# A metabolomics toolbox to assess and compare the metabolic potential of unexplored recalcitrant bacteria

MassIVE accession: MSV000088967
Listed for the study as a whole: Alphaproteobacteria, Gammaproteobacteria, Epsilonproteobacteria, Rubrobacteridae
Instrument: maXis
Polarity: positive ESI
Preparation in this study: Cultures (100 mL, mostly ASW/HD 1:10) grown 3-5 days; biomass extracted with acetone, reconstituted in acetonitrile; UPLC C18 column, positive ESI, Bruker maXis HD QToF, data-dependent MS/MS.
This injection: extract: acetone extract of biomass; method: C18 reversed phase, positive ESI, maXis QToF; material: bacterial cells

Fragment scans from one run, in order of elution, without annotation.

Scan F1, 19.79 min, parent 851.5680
595.3295 10
851.5694 999

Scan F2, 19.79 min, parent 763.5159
507.2777 5
763.5163 999

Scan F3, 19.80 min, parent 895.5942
639.3541 11
895.5938 999

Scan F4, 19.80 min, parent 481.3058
89.0596 7
283.2629 34
284.2666 9
481.3051 999

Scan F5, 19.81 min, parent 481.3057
89.0596 8
133.0859 6
283.2631 43
284.2671 12
481.3048 999

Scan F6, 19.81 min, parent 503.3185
89.0596 5
133.0860 6
283.2630 48
284.2667 11
503.3183 999

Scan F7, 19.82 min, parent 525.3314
89.0595 6
283.2631 41
284.2663 11
525.3311 999

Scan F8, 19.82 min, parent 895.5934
639.3543 12
895.5936 999

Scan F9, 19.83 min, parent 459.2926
133.0861 8
283.2628 43
284.2680 7
309.2801 7
457.3511 14
459.2921 999

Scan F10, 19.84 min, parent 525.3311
89.0597 9
133.0858 7
283.2630 48
284.2667 15
525.3307 999

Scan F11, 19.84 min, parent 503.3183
89.0600 6
283.2628 42
284.2659 9
503.3177 999

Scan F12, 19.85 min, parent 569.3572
89.0594 8
283.2627 37
284.2663 9
569.3572 999

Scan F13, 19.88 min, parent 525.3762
283.2624 5
525.3755 999

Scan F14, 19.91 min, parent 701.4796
419.2251 5
701.4804 999

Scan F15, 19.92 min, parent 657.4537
156.0326 10
657.4542 999

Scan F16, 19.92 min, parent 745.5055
463.2503 9
535.2714 7
745.5059 999

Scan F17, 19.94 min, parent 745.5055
463.2509 11
535.2718 8
745.5074 999

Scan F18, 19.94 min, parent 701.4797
419.2242 6
491.2456 6
701.4803 999

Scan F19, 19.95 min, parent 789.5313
507.2766 14
579.2979 11
733.6441 12
789.5323 999

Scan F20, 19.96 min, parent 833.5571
551.3029 16
552.3065 5
623.3237 10
637.3391 5
833.5580 999

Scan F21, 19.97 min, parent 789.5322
507.2765 15
579.2977 9
733.6426 11
789.5318 999

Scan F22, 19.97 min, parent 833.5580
551.3030 16
623.3246 12
637.3398 6
833.5592 999

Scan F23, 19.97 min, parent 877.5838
595.3298 19
596.3333 6
667.3502 10
681.3663 6
877.5846 999

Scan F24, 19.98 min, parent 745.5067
463.2508 7
535.2708 5
745.5063 999

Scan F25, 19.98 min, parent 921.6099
639.3548 19
640.3572 6
711.3762 10
921.6112 999

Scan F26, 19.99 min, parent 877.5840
595.3297 18
667.3497 10
681.3656 6
877.5851 999

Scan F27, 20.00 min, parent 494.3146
89.0597 19
133.0859 17
177.1114 8
309.2787 80
310.2823 21
494.3125 999

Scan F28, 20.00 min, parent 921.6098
639.3549 18
640.3576 5
711.3759 10
921.6099 999

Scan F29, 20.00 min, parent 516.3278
89.0596 12
133.0859 14
177.1118 6
309.2789 74
310.2825 19
516.3268 999

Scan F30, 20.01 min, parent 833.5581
551.3034 10
623.3244 7
833.5590 999

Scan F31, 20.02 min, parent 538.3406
89.0595 10
133.0860 9
309.2788 61
310.2826 14
538.3395 999

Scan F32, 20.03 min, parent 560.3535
89.0595 8
133.0858 8
309.2787 56
310.2820 14
560.3518 999

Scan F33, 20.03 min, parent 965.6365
199.0935 5
683.3808 19
684.3843 7
755.4011 9
965.6352 999

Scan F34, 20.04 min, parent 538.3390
89.0598 11
133.0863 10
309.2791 68
310.2823 17
538.3391 999

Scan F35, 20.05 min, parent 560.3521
89.0597 10
133.0858 7
309.2787 56
310.2823 13
560.3527 999

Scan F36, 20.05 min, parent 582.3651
89.0600 8
133.0860 7
309.2792 55
310.2831 14
582.3666 999

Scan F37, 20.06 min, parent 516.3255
89.0598 9
133.0863 11
309.2793 49
310.2830 14
516.3271 999

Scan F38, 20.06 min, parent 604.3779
89.0599 9
133.0855 6
309.2794 50
310.2827 13
604.3795 999

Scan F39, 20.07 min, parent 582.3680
89.0596 7
133.0860 8
309.2787 53
310.2828 12
582.3654 999

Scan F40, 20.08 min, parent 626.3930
89.0597 7
166.0901 6
309.2791 45
310.2816 10
560.3545 7
560.8572 5
626.3924 999

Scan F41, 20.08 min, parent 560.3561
89.0598 9
133.0863 5
309.2792 44
310.2819 14
560.3530 999

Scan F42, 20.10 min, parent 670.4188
133.0862 7
188.1037 7
309.2794 33
310.2821 12
604.3778 11
604.8830 12
670.4185 999

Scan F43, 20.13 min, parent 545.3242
309.2798 34
545.3234 999

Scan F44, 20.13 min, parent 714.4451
89.0593 21
137.0685 38
309.2790 42
648.4062 41
714.4456 999

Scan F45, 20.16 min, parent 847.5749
847.5740 999

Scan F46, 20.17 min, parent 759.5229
184.0736 75
759.5217 999

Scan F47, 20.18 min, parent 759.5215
86.0962 17
184.0733 71
759.5225 999

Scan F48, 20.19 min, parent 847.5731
845.5574 64
847.5749 999

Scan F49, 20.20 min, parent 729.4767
446.2312 153
447.2321 25
729.4782 999

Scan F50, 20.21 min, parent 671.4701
669.4110 138
669.9126 107
671.4695 999

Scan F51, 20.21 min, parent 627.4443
625.3845 474
625.8869 450
627.4440 999

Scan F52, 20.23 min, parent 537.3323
87.0440 17
309.2788 34
310.2821 12
537.3317 999

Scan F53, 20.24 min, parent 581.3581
87.0444 17
309.2791 37
310.2830 11
579.3611 190
581.3582 999

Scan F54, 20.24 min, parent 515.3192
87.0441 11
309.2792 26
515.3190 999

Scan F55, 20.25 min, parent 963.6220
681.3667 7
753.3849 6
961.6329 5
963.6223 999

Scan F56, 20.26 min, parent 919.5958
637.3398 7
917.6182 6
919.5970 999

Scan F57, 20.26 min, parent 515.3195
309.2792 21
310.2830 8
515.3192 999

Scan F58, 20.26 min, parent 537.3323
87.0438 16
309.2788 28
310.2823 6
535.3350 40
537.3324 999

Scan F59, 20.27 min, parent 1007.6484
725.3930 14
797.4114 9
1004.6566 37
1005.6612 74
1007.6488 999

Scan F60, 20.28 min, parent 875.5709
593.3144 7
875.5706 999

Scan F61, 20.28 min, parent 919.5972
637.3419 9
709.3634 7
917.6109 11
919.5972 999

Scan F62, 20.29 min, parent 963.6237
681.3690 10
753.3895 8
960.6320 24
961.6367 63
963.6232 999

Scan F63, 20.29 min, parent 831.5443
70.0653 6
771.6264 12
772.6308 6
831.5447 999

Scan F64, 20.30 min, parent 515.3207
309.2792 24
513.3221 25
515.3188 999

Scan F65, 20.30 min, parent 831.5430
549.2902 5
771.6237 7
831.5430 999

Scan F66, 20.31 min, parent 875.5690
593.3154 8
873.5828 15
875.5692 999

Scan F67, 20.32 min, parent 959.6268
309.2784 23
957.6071 20
959.6269 999

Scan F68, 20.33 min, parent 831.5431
70.0653 9
549.2881 6
763.5925 9
771.6206 15
772.6304 9
829.5589 16
831.5433 999

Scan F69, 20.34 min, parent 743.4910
137.0698 7
156.0324 7
195.0032 13
741.6119 26
743.4915 999

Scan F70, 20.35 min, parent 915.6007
309.2796 16
913.5848 22
915.6010 999

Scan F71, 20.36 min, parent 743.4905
137.0689 9
156.0327 7
195.0029 9
420.2780 6
741.6091 23
743.4911 999

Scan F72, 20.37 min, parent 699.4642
156.0314 8
420.2152 13
699.4651 999

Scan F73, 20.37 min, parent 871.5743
309.2779 22
869.5530 25
871.5760 999

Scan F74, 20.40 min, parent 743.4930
137.0694 24
195.0035 34
420.2775 19
741.6143 109
743.4922 999

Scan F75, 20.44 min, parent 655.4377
138.0221 47
156.0328 113
376.2528 44
394.2630 24
402.2689 25
420.2786 22
653.4146 39
653.9210 25
655.4387 999

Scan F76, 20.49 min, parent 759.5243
184.0741 42
702.4716 12
759.5233 999

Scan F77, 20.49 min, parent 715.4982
70.0653 57
115.0868 62
116.0714 17
137.0684 45
405.3474 50
423.3576 38
715.4966 999

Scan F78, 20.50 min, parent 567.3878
90.9767 37
226.9516 57
565.3628 227
565.8654 253
567.3865 999

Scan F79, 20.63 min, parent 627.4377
627.3942 23
627.4451 999

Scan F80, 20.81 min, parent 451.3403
451.3404 999

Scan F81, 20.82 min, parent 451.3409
413.2665 38
451.3401 999

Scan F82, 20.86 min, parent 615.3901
199.1344 17
309.2789 12
613.4291 13
615.3900 999

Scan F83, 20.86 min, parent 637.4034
199.1334 33
309.2790 23
637.4028 999

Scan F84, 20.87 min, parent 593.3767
309.2810 14
593.3774 999

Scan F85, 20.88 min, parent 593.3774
199.1332 16
309.2805 12
593.3770 999

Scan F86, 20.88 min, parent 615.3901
199.1341 14
309.2794 18
613.4300 9
615.3905 999

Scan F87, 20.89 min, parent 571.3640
199.1334 10
571.3634 999

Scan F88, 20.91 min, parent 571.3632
199.1335 11
309.2792 12
571.3630 999

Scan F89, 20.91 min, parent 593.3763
199.1338 18
593.3764 999

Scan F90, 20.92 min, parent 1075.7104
793.4534 26
794.4597 15
903.6035 17
1073.7275 17
1075.7118 999

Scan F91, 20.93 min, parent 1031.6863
749.4288 17
821.4513 9
859.5754 10
1029.7008 13
1031.6851 999
